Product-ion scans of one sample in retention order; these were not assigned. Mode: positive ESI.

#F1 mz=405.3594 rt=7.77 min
mass <- c(85.1133, 89.0668, 90.0633, 107.0733, 121.1103, 127.1613, 133.0917, 151.0887, 163.0803, 175.1231, 177.1139, 195.1322, 196.1418, 211.2384, 299.2990, 327.1890, 403.3106, 405.3616)
RelativeIntensity <- c(10, 15, 8, 4, 5, 4, 25, 5, 8, 4, 10, 89, 8, 4, 8, 4, 4, 100)

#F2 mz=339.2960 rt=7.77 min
mass <- c(89.0615, 95.0821, 96.0926, 97.0607, 123.1193, 180.1348, 182.0500, 195.2145, 197.1431, 217.2266, 224.1178, 241.1662, 293.2473, 293.3014, 303.2898, 306.2458, 337.0972, 337.1522)
RelativeIntensity <- c(8, 15, 16, 15, 15, 9, 11, 14, 13, 12, 21, 11, 9, 14, 15, 10, 100, 21)

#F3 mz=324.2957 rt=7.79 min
mass <- c(95.1005, 97.1094, 101.0839, 109.1120, 111.1206, 139.1156, 163.1520, 167.1465, 171.1137, 171.1386, 177.1583, 209.2057, 247.2585, 265.2585, 266.2662, 283.2559, 284.2971, 285.2812)
RelativeIntensity <- c(12, 12, 11, 13, 18, 18, 25, 33, 14, 21, 18, 12, 38, 100, 19, 45, 18, 12)

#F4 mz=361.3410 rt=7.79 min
mass <- c(85.0971, 89.0624, 107.0687, 133.0876, 141.1701, 145.0984, 151.0982, 152.0960, 163.0779, 212.2400, 245.1967, 251.0488, 251.1807, 299.3036, 314.2626, 315.2817, 330.9872, 341.3036)
RelativeIntensity <- c(21, 100, 24, 35, 33, 15, 91, 19, 23, 17, 16, 22, 25, 24, 16, 22, 17, 30)

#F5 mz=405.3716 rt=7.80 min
mass <- c(89.0616, 90.0520, 97.0965, 151.1086, 163.0761, 173.1798, 177.1131, 195.1267, 223.0671, 239.2336, 253.1932, 277.1396, 277.2204, 293.1526, 317.2799, 361.2783, 398.2121, 403.3282)
RelativeIntensity <- c(21, 16, 10, 7, 8, 9, 10, 100, 11, 9, 8, 6, 8, 13, 7, 13, 10, 6)

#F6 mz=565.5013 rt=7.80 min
mass <- c(111.0747, 111.1193, 135.1195, 171.1444, 191.1789, 199.1691, 224.2216, 241.2227, 247.2454, 265.2569, 266.2650, 280.2684, 283.2679, 284.2669, 309.2874, 529.5138, 547.5174, 563.4012)
RelativeIntensity <- c(9, 8, 12, 13, 10, 10, 8, 10, 18, 100, 25, 8, 73, 28, 10, 8, 11, 19)

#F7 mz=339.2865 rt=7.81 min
mass <- c(95.0883, 98.0631, 165.1268, 183.1342, 193.1974, 226.2344, 255.2498, 265.2087, 284.2697, 293.1185, 294.2523, 302.1927, 321.3172, 323.2089, 328.2273, 337.0672, 337.1016, 339.2848)
RelativeIntensity <- c(3, 4, 4, 4, 5, 7, 4, 5, 5, 4, 6, 4, 4, 4, 5, 3, 31, 100)

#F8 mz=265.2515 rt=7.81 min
mass <- c(81.0667, 95.0778, 109.0985, 123.1075, 125.1058, 135.1161, 153.1227, 153.1391, 165.1706, 177.1636, 179.1344, 191.0724, 192.1813, 215.1170, 217.2151, 247.2145, 247.2428, 248.2528)
RelativeIntensity <- c(26, 63, 45, 44, 54, 83, 38, 63, 56, 38, 47, 49, 48, 45, 43, 38, 100, 58)

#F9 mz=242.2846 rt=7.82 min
mass <- c(101.0611, 107.0866, 173.0447, 200.1052, 209.1903)
RelativeIntensity <- c(100, 91, 40, 70, 45)

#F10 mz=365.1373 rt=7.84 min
mass <- c(102.0547, 123.1139, 167.1029, 175.1125, 179.1353, 197.0755, 205.1808, 215.0693, 215.1723, 219.1910, 232.2105, 241.1599, 243.1665, 278.0973, 303.1664, 305.1593, 363.1767, 363.2632)
RelativeIntensity <- c(75, 100, 63, 76, 58, 47, 22, 47, 98, 67, 34, 84, 80, 40, 35, 76, 42, 78)

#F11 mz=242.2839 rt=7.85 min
mass <- c(97.1039, 160.0741, 215.1363, 242.2866)
RelativeIntensity <- c(18, 15, 10, 100)

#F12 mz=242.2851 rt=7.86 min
mass <- c(121.0784, 181.0824, 215.1918, 223.2006, 225.1427)
RelativeIntensity <- c(53, 69, 100, 45, 49)

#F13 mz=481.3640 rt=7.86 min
mass <- c(111.1175, 155.0717, 167.0652, 183.1056, 187.0825, 193.1245, 203.1243, 212.0996, 223.1268, 251.2369, 265.1834, 266.2598, 305.2987, 321.3162, 360.1984, 433.3351, 479.3494, 481.3680)
RelativeIntensity <- c(4, 6, 4, 4, 5, 4, 4, 3, 3, 4, 4, 5, 5, 4, 3, 5, 10, 100)

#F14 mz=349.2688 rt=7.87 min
mass <- c(97.0635, 151.0917, 257.1498, 269.1574, 306.2389, 307.1603, 319.1710, 347.2757)
RelativeIntensity <- c(86, 100, 60, 57, 73, 82, 36, 81)

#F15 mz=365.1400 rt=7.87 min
mass <- c(99.0851, 99.1160, 109.0980, 141.0948, 163.0776, 191.0653, 201.1129, 235.0887, 239.1499, 248.1373, 285.2820, 289.1840, 302.1134, 302.2946, 347.3129, 349.1527, 363.1492, 363.2453)
RelativeIntensity <- c(48, 49, 48, 47, 44, 44, 44, 50, 77, 48, 41, 41, 34, 31, 35, 35, 44, 100)

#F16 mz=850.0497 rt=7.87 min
mass <- c(131.1030, 149.1377, 167.1158, 238.9767, 254.9780, 258.2511, 325.2837, 410.3249, 429.2929, 449.3274, 456.2669, 544.0228, 648.4121, 808.0317, 808.9378, 809.0381, 847.5712, 850.0391)
RelativeIntensity <- c(10, 9, 11, 9, 10, 9, 9, 9, 12, 10, 9, 11, 9, 100, 13, 27, 14, 26)

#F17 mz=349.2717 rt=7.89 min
mass <- c(97.0999, 134.0857, 223.1299, 227.1988, 249.0937, 251.1417, 277.1225, 284.9830, 290.1086, 303.1964, 309.3080, 313.2803, 320.2928, 331.1966, 347.2324, 347.2661, 347.2957)
RelativeIntensity <- c(69, 73, 51, 68, 72, 27, 69, 68, 28, 34, 47, 41, 26, 51, 100, 35, 59)

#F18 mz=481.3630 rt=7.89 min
mass <- c(83.0866, 107.0893, 109.0736, 148.9119, 195.0735, 215.2056, 223.0990, 245.1520, 267.1761, 298.2773, 326.1935, 355.2188, 398.3323, 445.3716, 463.3371, 463.4168, 479.3120, 479.3375)
RelativeIntensity <- c(48, 53, 56, 63, 69, 50, 51, 59, 50, 48, 64, 58, 52, 50, 59, 50, 79, 100)

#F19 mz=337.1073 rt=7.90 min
mass <- c(95.0904, 181.0953, 193.2036, 219.2149, 236.1301, 252.1051, 275.1594, 278.0802, 281.1178, 291.2519, 304.2425, 319.2494, 319.2900, 319.3495, 320.2576, 335.1739, 335.2086, 335.2645)
RelativeIntensity <- c(67, 100, 65, 70, 79, 45, 38, 95, 44, 65, 35, 46, 46, 83, 38, 43, 85, 68)

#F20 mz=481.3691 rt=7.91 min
mass <- c(139.0763, 149.0607, 175.0793, 179.0815, 191.1210, 207.1039, 209.0081, 223.1579, 253.2157, 259.2090, 267.1378, 382.3564, 442.3657, 462.3958, 463.3898, 479.2314, 479.3266, 481.3720)
RelativeIntensity <- c(21, 17, 20, 18, 25, 17, 16, 20, 19, 17, 19, 18, 20, 16, 19, 19, 19, 100)

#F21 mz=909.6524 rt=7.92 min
mass <- c(171.1221, 209.0927, 291.1812, 389.2909, 441.2614, 442.3787, 445.2292, 521.3872, 595.3317, 614.4324, 905.6033, 905.6879, 906.5496, 906.6448, 906.7304, 907.5043, 907.6332, 909.6595)
RelativeIntensity <- c(3, 5, 3, 3, 4, 3, 3, 3, 3, 3, 4, 4, 4, 4, 3, 3, 7, 100)

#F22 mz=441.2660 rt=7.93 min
mass <- c(115.0849, 117.0937, 119.1011, 127.1189, 181.1730, 203.1414, 229.1973, 231.1698, 235.1690, 281.2486, 308.2998, 320.3788, 327.2660, 341.2947, 393.3440, 439.2298, 439.3194, 439.3497)
RelativeIntensity <- c(44, 36, 68, 45, 37, 52, 39, 43, 38, 39, 44, 41, 40, 36, 42, 65, 100, 84)

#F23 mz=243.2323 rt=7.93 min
mass <- c(95.0875, 109.1001, 111.0858, 189.1808, 195.1777, 215.1734, 215.2036, 227.1753, 243.2356)
RelativeIntensity <- c(17, 34, 21, 18, 29, 19, 85, 19, 100)

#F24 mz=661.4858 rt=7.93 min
mass <- c(87.0486, 97.1041, 101.0752, 107.0907, 165.0931, 179.1067, 182.1289, 243.1548, 269.1591, 327.2203, 421.2619, 544.3923, 580.4293, 658.5771, 659.4229, 659.4531, 659.4853, 661.4880)
RelativeIntensity <- c(3, 2, 3, 3, 4, 5, 3, 2, 4, 3, 3, 3, 2, 3, 3, 4, 4, 100)

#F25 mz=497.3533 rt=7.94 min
mass <- c(89.0516, 132.1151, 175.1269, 177.0916, 211.1307, 256.2375, 326.2755, 381.2799, 382.2697, 382.3032, 389.2609, 396.3622, 419.3713, 423.2829, 439.3334, 480.2354, 480.4395, 495.3469)
RelativeIntensity <- c(13, 14, 17, 17, 15, 19, 14, 100, 28, 17, 14, 19, 38, 44, 26, 16, 21, 29)

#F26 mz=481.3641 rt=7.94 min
mass <- c(131.0787, 141.1302, 155.0888, 173.0915, 207.1713, 215.2016, 223.1374, 233.1104, 241.1490, 242.2149, 253.2104, 263.2354, 280.2586, 446.3232, 465.3798, 478.3719, 479.3463, 481.3681)
RelativeIntensity <- c(10, 10, 7, 8, 8, 7, 7, 9, 14, 29, 11, 9, 18, 9, 9, 9, 23, 100)

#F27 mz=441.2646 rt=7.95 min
mass <- c(117.0871, 137.1359, 153.0976, 161.1318, 193.1233, 193.1673, 206.1979, 217.1561, 232.1721, 349.2156, 381.2197, 405.3117, 408.3171, 422.3173, 422.3523, 426.3910, 438.4912, 439.3313)
RelativeIntensity <- c(34, 28, 42, 25, 41, 30, 33, 27, 31, 31, 27, 33, 27, 24, 29, 59, 27, 100)

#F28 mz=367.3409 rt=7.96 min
mass <- c(81.0757, 93.0688, 95.0886, 123.1150, 133.0897, 145.1062, 147.1217, 159.1219, 167.1127, 173.1195, 173.1410, 199.1556, 208.2232, 262.2806, 327.3203, 353.3177, 365.1466, 365.2714)
RelativeIntensity <- c(39, 35, 48, 28, 28, 31, 72, 67, 27, 31, 39, 39, 31, 40, 34, 36, 100, 45)

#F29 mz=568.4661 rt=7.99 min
mass <- c(133.0846, 149.0855, 175.1562, 216.1307, 283.1293, 298.2681, 309.1830, 312.2443, 317.2201, 327.3510, 350.2664, 485.3865, 486.3773, 551.4422, 551.4744, 552.4885, 553.4718, 566.3319)
RelativeIntensity <- c(92, 41, 50, 37, 44, 66, 69, 39, 45, 43, 39, 37, 61, 96, 100, 79, 38, 38)

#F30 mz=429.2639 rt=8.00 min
mass <- c(97.1028, 123.1070, 183.1080, 193.1660, 205.1258, 211.0930, 217.2080, 267.2969, 273.2589, 275.2723, 281.2565, 295.1625, 413.3350, 414.3522, 427.2635, 427.3459, 427.3827, 429.2589)
RelativeIntensity <- c(16, 14, 13, 13, 19, 15, 12, 17, 13, 12, 18, 17, 13, 13, 12, 35, 17, 100)

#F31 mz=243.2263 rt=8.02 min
mass <- c(101.0557, 103.0741, 107.0834, 128.0774, 145.0877, 187.1470, 187.1701, 192.1705, 209.2039, 215.1924, 215.2221, 216.1983, 233.1872, 243.2225)
RelativeIntensity <- c(3, 4, 3, 3, 2, 3, 1, 2, 3, 7, 2, 4, 3, 100)

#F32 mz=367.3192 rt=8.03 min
mass <- c(111.1162, 137.1249, 145.1079, 175.1564, 178.0669, 193.1292, 199.1514, 215.1790, 219.2191, 227.1678, 237.1557, 256.1807, 293.2187, 348.2437, 365.0800, 365.1374, 365.1898, 367.3226)
RelativeIntensity <- c(25, 17, 38, 31, 32, 18, 31, 14, 16, 15, 21, 19, 23, 15, 23, 100, 12, 76)

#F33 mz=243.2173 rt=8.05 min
mass <- c(93.0718, 95.0723, 103.0716, 117.0838, 119.0430, 160.0579, 207.1364, 227.1261, 243.2186)
RelativeIntensity <- c(3, 2, 13, 22, 7, 11, 10, 12, 100)

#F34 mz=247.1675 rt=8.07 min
mass <- c(124.0865, 207.1393, 247.1645)
RelativeIntensity <- c(100, 19, 41)

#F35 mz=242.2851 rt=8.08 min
mass <- c(99.0804, 101.0594)
RelativeIntensity <- c(100, 74)

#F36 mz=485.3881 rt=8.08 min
mass <- c(81.0328, 93.0735, 115.1120, 117.0938, 129.0536, 173.1546, 174.1532, 199.0930, 209.1251, 215.1236, 231.1915, 233.1733, 292.2097, 371.2451, 448.2835, 465.3311, 483.2679, 483.3314)
RelativeIntensity <- c(35, 13, 100, 52, 14, 48, 15, 14, 15, 14, 35, 16, 13, 14, 16, 16, 16, 20)

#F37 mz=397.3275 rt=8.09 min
mass <- c(109.0973, 113.0201, 114.0229, 121.0997, 123.1148, 125.0961, 136.1198, 143.1010, 149.1206, 162.0943, 219.2026, 237.2205, 238.2282, 255.2350, 361.3094, 379.3136, 380.3252, 397.3233)
RelativeIntensity <- c(7, 8, 6, 5, 9, 9, 5, 13, 7, 5, 15, 21, 10, 12, 8, 47, 19, 100)

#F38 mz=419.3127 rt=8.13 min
mass <- c(97.1052, 112.1333, 259.2096, 321.1433, 352.2604, 386.2586, 387.1454, 396.9645, 400.3286, 413.8549, 417.2538, 417.3351)
RelativeIntensity <- c(96, 75, 36, 90, 36, 76, 49, 44, 57, 39, 100, 46)

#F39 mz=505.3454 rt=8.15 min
mass <- c(105.0721, 111.1132, 136.0514, 179.1094, 191.1761, 219.1915, 243.1561, 255.2040, 266.2598, 280.2499, 280.2679, 342.3562, 488.4675, 503.2910, 503.3289, 503.3704, 503.4002, 505.3469)
RelativeIntensity <- c(4, 5, 5, 5, 7, 4, 5, 4, 5, 5, 5, 6, 4, 8, 9, 8, 10, 100)

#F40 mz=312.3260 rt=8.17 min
mass <- c(133.1090, 195.1349, 214.1463, 265.2730, 270.2791, 271.0652, 293.2227, 294.2242, 310.3213)
RelativeIntensity <- c(45, 50, 34, 30, 100, 31, 45, 51, 40)

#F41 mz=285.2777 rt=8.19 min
mass <- c(97.0743, 109.1065, 149.1357, 157.0424, 167.0971, 167.1506, 173.1564, 191.1628, 201.2137, 207.9197, 229.2116, 269.2384, 270.1818, 283.1574)
RelativeIntensity <- c(60, 60, 100, 26, 57, 65, 62, 50, 47, 26, 25, 34, 60, 42)

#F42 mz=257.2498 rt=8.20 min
mass <- c(83.0878, 97.0630, 100.9615, 107.0847, 115.0802, 169.1490, 187.1750, 191.1765, 198.1889, 205.1303, 223.2151, 229.2192, 230.2173, 238.2529, 247.1759, 247.2214, 248.2233, 257.2516)
RelativeIntensity <- c(5, 5, 4, 6, 3, 5, 4, 5, 5, 6, 7, 30, 12, 4, 3, 9, 6, 100)

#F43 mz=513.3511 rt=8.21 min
mass <- c(97.0685, 105.0770, 114.0513, 115.1230, 123.0372, 139.0209, 191.1063, 211.1100, 256.2348, 297.1924, 309.2750, 371.2660, 389.2617, 398.2312, 427.3164, 478.3864, 494.4623, 513.3442)
RelativeIntensity <- c(42, 19, 17, 17, 20, 30, 25, 19, 17, 44, 17, 23, 16, 19, 19, 16, 22, 100)

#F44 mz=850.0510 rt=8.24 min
mass <- c(109.0676, 135.1174, 223.1298, 228.9020, 245.1502, 275.1595, 305.0614, 359.9473, 421.2360, 443.3128, 451.9620, 544.9713, 675.9811, 807.9828, 809.0085, 846.6040, 848.5434, 850.0534)
RelativeIntensity <- c(9, 12, 11, 17, 10, 10, 10, 12, 9, 10, 10, 15, 11, 100, 28, 10, 13, 65)

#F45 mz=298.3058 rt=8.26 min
mass <- c(113.1308, 147.1241, 197.1408, 221.2248, 229.2100, 230.2085, 238.9595, 239.0850, 239.2388, 256.2582, 257.1479, 257.2479, 258.2597, 298.3086)
RelativeIntensity <- c(4, 4, 3, 3, 8, 8, 2, 3, 4, 2, 1, 27, 9, 100)

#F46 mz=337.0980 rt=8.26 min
mass <- c(168.1928, 205.1921, 209.1954, 249.9247, 292.2031, 295.1224, 298.3004, 320.1960, 335.1538, 335.2051, 335.2888, 337.0969)
RelativeIntensity <- c(4, 4, 6, 2, 2, 4, 23, 5, 10, 5, 5, 100)

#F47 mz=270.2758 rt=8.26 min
mass <- c(95.0918, 107.0794, 156.1187, 237.2186, 251.1234, 268.1618)
RelativeIntensity <- c(100, 68, 80, 75, 97, 100)

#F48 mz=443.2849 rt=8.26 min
mass <- c(83.0449, 105.0692, 109.0922, 135.1115, 161.1344, 189.1691, 219.2042, 224.2069, 241.1802, 296.1497, 389.1707, 409.3425, 427.3497, 427.3888, 431.2679, 441.2328, 441.3632, 441.4083)
RelativeIntensity <- c(28, 31, 35, 47, 24, 39, 31, 25, 21, 25, 20, 23, 41, 24, 20, 21, 100, 20)

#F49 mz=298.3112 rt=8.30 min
mass <- c(97.0684, 101.0271, 123.1175, 139.0827, 145.1350, 149.1195, 175.1426, 177.0937, 185.1602, 211.0465, 227.2132, 229.2110, 229.2229, 230.2121, 247.2341, 257.2464, 258.2441, 263.1412)
RelativeIntensity <- c(14, 24, 23, 26, 15, 34, 15, 25, 33, 19, 18, 28, 33, 47, 24, 100, 95, 20)

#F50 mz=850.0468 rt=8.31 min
mass <- c(181.1238, 245.9555, 293.1667, 319.8852, 363.9234, 417.2201, 431.9751, 444.2841, 456.3460, 456.9648, 461.0346, 469.9876, 543.9554, 749.5564, 808.0225, 809.0499, 847.5968, 847.6370)
RelativeIntensity <- c(10, 9, 9, 8, 9, 9, 9, 9, 8, 9, 9, 9, 8, 10, 100, 13, 11, 11)

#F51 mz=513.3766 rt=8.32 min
mass <- c(81.0320, 99.0805, 101.0954, 111.0477, 115.1134, 116.1159, 117.0915, 121.0628, 173.1545, 174.1669, 175.1338, 231.2008, 233.1824, 249.2082, 281.1730, 369.2925, 429.2823, 487.3521)
RelativeIntensity <- c(25, 10, 13, 10, 100, 11, 49, 8, 95, 24, 27, 21, 31, 18, 8, 8, 16, 8)

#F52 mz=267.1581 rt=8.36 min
mass <- c(185.0927, 199.1657, 205.1768, 213.1734, 231.1315, 249.1484)
RelativeIntensity <- c(73, 44, 59, 84, 20, 100)

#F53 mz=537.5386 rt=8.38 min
mass <- c(107.0835, 248.2337, 250.2677, 266.2485, 267.1418, 280.2702, 281.2938, 282.2831, 283.2709, 299.3009, 314.2532, 315.2775, 371.0990, 520.4512, 534.3911, 535.3394, 535.3778, 537.5419)
RelativeIntensity <- c(8, 9, 9, 28, 8, 12, 28, 100, 19, 18, 10, 9, 8, 13, 8, 8, 12, 66)

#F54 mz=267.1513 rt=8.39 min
mass <- c(149.0908, 150.0654, 249.1132, 251.2137)
RelativeIntensity <- c(70, 69, 65, 100)

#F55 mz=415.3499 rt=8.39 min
mass <- c(97.0685, 119.0917, 163.1467, 173.1387, 175.1047, 185.1394, 195.1763, 201.1307, 221.1327, 227.1986, 247.2149, 333.2852, 342.1797, 361.0537, 396.2640, 397.3688, 413.2720, 413.3253)
RelativeIntensity <- c(37, 61, 45, 41, 47, 50, 50, 55, 47, 35, 37, 40, 40, 42, 50, 48, 100, 35)

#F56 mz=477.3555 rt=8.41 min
mass <- c(122.1021, 123.0671, 129.0663, 169.0932, 195.1453, 197.0866, 199.1341, 214.2116, 221.1205, 239.1535, 293.1497, 313.1974, 319.2576, 419.2411, 440.4187, 462.3963, 475.4158, 477.3552)
RelativeIntensity <- c(15, 12, 12, 11, 12, 13, 9, 9, 12, 11, 16, 10, 14, 12, 21, 13, 20, 100)

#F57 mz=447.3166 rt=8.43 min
mass <- c(99.0494, 105.0351, 123.0835, 149.0626, 149.1382, 150.0631, 185.1304, 191.1002, 191.1472, 211.0961, 264.2879, 267.2354, 281.2547, 282.2546, 283.2717, 445.2225, 445.2746, 445.3308)
RelativeIntensity <- c(7, 13, 6, 49, 7, 14, 6, 5, 7, 11, 6, 5, 100, 16, 8, 7, 9, 18)

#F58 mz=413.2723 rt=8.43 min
mass <- c(83.0534, 109.1027, 117.0629, 133.0938, 156.0942, 159.1190, 161.1219, 173.1477, 184.1341, 201.1670, 255.2185, 301.1337, 301.1506, 311.2714, 381.2581, 395.3618, 396.3828, 411.3495)
RelativeIntensity <- c(20, 49, 22, 22, 20, 31, 23, 29, 23, 38, 52, 44, 47, 21, 23, 66, 100, 48)

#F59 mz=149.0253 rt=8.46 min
mass <- c(148.9539, 149.0259, 149.1185)
RelativeIntensity <- c(5, 100, 35)

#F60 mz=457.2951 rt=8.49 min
mass <- c(99.0775, 125.0392, 127.0411, 143.1081, 147.1130, 165.1051, 171.1074, 186.1775, 187.1521, 256.2148, 287.2024, 308.0546, 318.2148, 335.1472, 412.1578, 412.3624, 438.3524, 457.2955)
RelativeIntensity <- c(4, 4, 5, 4, 5, 4, 6, 3, 4, 4, 4, 4, 3, 3, 4, 5, 3, 100)

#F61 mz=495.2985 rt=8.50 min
mass <- c(111.0741, 127.1097, 139.1270, 149.0600, 165.1050, 166.0919, 181.0933, 193.1143, 209.1708, 211.0876, 249.1695, 267.1562, 295.2923, 492.3730, 493.2304, 493.3380, 493.3726, 493.4076)
RelativeIntensity <- c(57, 76, 50, 96, 53, 71, 51, 54, 67, 64, 55, 79, 66, 74, 53, 98, 82, 100)

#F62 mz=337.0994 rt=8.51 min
mass <- c(95.0843, 111.0770, 119.0811, 193.0916, 198.2022, 219.2107, 240.2168, 254.2463, 281.8586, 313.9173, 318.3699, 321.3074, 321.3319, 335.1487, 335.1790, 335.2557, 335.3428, 337.1017)
RelativeIntensity <- c(11, 10, 8, 6, 10, 8, 9, 4, 7, 4, 4, 13, 7, 5, 7, 8, 5, 100)

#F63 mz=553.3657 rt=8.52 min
mass <- c(115.1047, 117.0958, 173.1593, 205.0903, 211.1983, 214.1434, 215.1629, 231.1946, 243.1758, 272.2093, 304.1439, 359.7757, 371.2437, 486.3558, 550.4146, 551.4095, 551.5136, 551.6394)
RelativeIntensity <- c(71, 69, 100, 60, 40, 39, 44, 43, 44, 66, 51, 44, 54, 46, 45, 99, 58, 46)

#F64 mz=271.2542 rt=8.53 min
mass <- c(89.0650, 97.0948, 101.0549, 103.0757, 109.1057, 111.0805, 126.1026, 163.1344, 167.1520, 182.0683, 205.1828, 229.2199, 243.2257, 244.2337, 254.1961, 261.2436)
RelativeIntensity <- c(9, 9, 9, 9, 9, 4, 11, 4, 7, 5, 7, 8, 100, 16, 4, 18)

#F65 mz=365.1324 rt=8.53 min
mass <- c(92.0524, 115.0794, 191.0731, 207.1523, 209.1475, 224.8131, 237.1069, 243.0970, 265.1415, 266.1079, 275.1999, 324.3727, 343.0962, 347.2809, 363.1843, 363.2380, 365.1280)
RelativeIntensity <- c(7, 8, 6, 6, 6, 5, 4, 2, 5, 2, 8, 7, 3, 5, 7, 11, 100)

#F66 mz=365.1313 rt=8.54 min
mass <- c(123.0369, 157.1219, 167.1588, 170.1468, 191.1844, 227.1829, 289.2579, 292.1369, 303.2319, 307.2702, 363.1276, 363.1964)
RelativeIntensity <- c(75, 100, 60, 82, 54, 64, 43, 90, 73, 48, 55, 93)

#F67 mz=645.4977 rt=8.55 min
mass <- c(101.0644, 111.1044, 198.1192, 201.1675, 203.1048, 235.2188, 253.2166, 258.1606, 281.2230, 281.2467, 291.2136, 309.1714, 331.1819, 379.2875, 389.2560, 398.2965, 409.3351, 643.4507)
RelativeIntensity <- c(42, 32, 32, 34, 36, 35, 33, 31, 60, 63, 35, 36, 33, 32, 33, 32, 41, 100)

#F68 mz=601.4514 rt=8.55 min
mass <- c(99.0480, 102.0584, 159.0783, 163.1203, 173.1091, 175.1560, 183.1183, 272.2576, 292.2095, 310.2263, 317.1723, 362.3288, 504.3919, 582.4787, 585.4661, 599.4183, 599.4605, 601.4506)
RelativeIntensity <- c(4, 6, 4, 5, 4, 6, 5, 5, 4, 5, 4, 5, 5, 6, 5, 8, 18, 100)

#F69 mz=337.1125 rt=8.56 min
mass <- c(107.0886, 111.0770, 145.1138, 152.1012, 153.1270, 172.1216, 177.0438, 207.1814, 268.2643, 279.2108, 319.1983, 320.3308, 321.3143, 335.1458, 335.1745, 335.2324, 335.2654, 335.2889)
RelativeIntensity <- c(49, 39, 68, 55, 68, 58, 35, 68, 30, 36, 37, 29, 35, 30, 46, 100, 53, 36)

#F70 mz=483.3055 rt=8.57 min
mass <- c(109.1027, 115.0861, 123.0800, 141.0885, 166.0959, 171.1260, 173.0734, 183.1635, 185.1352, 203.1306, 237.1820, 268.2305, 269.2496, 325.2719, 377.2572, 469.3823, 481.3618, 483.3116)
RelativeIntensity <- c(6, 5, 4, 5, 5, 4, 5, 7, 4, 3, 4, 8, 3, 5, 4, 4, 6, 100)

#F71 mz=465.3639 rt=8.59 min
mass <- c(137.1309, 143.0647, 163.0784, 191.1686, 209.1114, 209.1537, 226.0421, 251.1273, 279.2258, 281.2406, 282.2464, 302.0697, 313.2345, 405.3080, 447.3990, 448.2049, 450.4379, 465.3636)
RelativeIntensity <- c(21, 12, 17, 17, 15, 17, 21, 16, 13, 18, 22, 14, 12, 13, 46, 12, 26, 100)

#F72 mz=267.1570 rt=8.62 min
mass <- c(123.0807, 135.1184, 206.1200, 209.1262, 222.1554, 224.0893, 248.1146, 248.2536, 249.1408, 249.1697, 250.1448, 267.1561)
RelativeIntensity <- c(23, 18, 17, 13, 11, 12, 17, 9, 18, 11, 3, 100)

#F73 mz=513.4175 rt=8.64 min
mass <- c(162.0791, 167.1079, 179.0667, 180.1148, 183.1337, 203.1812, 209.1132, 210.1042, 221.1478, 283.1096, 300.2895, 305.1416, 349.2598, 363.7650, 389.3380, 511.3125, 511.3948, 513.4120)
RelativeIntensity <- c(6, 6, 5, 7, 5, 5, 7, 5, 6, 8, 5, 5, 4, 6, 5, 6, 11, 100)

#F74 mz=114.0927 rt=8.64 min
mass <- c(113.0736, 114.0297, 114.0936, 114.1477)
RelativeIntensity <- c(26, 14, 100, 4)

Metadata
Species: Homo sapiens
Mass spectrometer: maXis
Preparation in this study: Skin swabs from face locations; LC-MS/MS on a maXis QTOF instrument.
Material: facial skin swab
Time: day 1, 4 hours after first use
Treatment: Colgate facial cleanser
Project: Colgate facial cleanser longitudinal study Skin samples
